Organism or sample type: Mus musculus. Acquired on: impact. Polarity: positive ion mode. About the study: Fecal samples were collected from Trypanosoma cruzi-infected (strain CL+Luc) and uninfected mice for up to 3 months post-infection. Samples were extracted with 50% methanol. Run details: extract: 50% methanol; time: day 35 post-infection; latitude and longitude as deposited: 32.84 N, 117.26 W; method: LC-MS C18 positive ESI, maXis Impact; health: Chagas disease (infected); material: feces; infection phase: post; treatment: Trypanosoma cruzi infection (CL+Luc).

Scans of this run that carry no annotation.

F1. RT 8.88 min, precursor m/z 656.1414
117.0958 (100), 175.1374 (83), 115.0799 (54), 177.1172 (48), 447.2922 (47), 389.2582 (41), 99.0864 (41), 133.0902 (41), 157.1257 (34), 597.3460 (31)

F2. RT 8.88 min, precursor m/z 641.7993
133.0900 (100), 117.0958 (87), 175.1373 (72), 177.1178 (49), 115.0809 (39), 89.0652 (38), 447.2951 (33), 99.0863 (33), 157.1265 (32), 233.1795 (29)

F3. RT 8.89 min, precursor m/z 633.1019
630.0823 (100), 630.4155 (87), 630.7486 (59), 117.0960 (49), 175.1368 (30), 631.0851 (28), 133.0917 (22), 389.2537 (19), 115.0808 (17), 233.1781 (14)

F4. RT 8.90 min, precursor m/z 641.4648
117.0955 (100), 133.0897 (59), 175.1370 (58), 389.2572 (44), 505.3324 (43), 447.2921 (41), 639.4095 (38), 89.0646 (36), 115.0813 (35), 99.0846 (34)

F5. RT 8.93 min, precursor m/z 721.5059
175.1373 (100), 117.0966 (80), 133.0913 (78), 233.1799 (56), 177.1164 (52), 157.1269 (42), 115.0804 (41), 89.0653 (33), 99.0859 (30), 144.0822 (27)

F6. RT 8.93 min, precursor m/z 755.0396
117.0961 (100), 175.1379 (77), 752.4927 (45), 447.2946 (38), 233.1797 (38), 752.1579 (38), 447.2613 (37), 389.2554 (36), 752.8266 (35), 99.0859 (28)

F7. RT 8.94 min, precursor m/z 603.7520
117.0959 (100), 601.0629 (70), 600.7352 (64), 389.2504 (55), 447.2933 (46), 175.1376 (45), 233.1790 (45), 505.3320 (43), 87.0495 (33), 601.3985 (32)

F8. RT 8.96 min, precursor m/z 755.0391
117.0962 (100), 175.1374 (75), 157.1261 (55), 233.1793 (54), 389.2539 (46), 186.1260 (39), 752.4916 (37), 752.1570 (34), 447.2907 (34), 737.4647 (33)

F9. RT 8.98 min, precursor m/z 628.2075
355.0735 (100), 223.0676 (60), 299.0650 (55), 285.0130 (40), 356.0738 (34), 225.0479 (27), 359.0313 (26), 371.1042 (24), 357.0712 (18), 300.0659 (16)

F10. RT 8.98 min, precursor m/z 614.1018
355.0735 (100), 117.0969 (62), 175.1371 (53), 389.2520 (47), 447.2929 (46), 133.0898 (46), 505.3325 (35), 285.0107 (34), 563.3794 (34), 87.0500 (28)

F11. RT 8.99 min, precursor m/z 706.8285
117.0960 (100), 175.1361 (68), 133.0913 (62), 157.1267 (49), 177.1179 (42), 87.0492 (41), 89.0645 (40), 233.1792 (39), 99.0859 (33), 447.2932 (30)

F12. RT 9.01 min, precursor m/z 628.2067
355.0727 (100), 223.0675 (59), 299.0648 (57), 285.0132 (43), 356.0741 (41), 225.0470 (30), 359.0322 (29), 371.1046 (21), 357.0697 (18), 300.0660 (15)
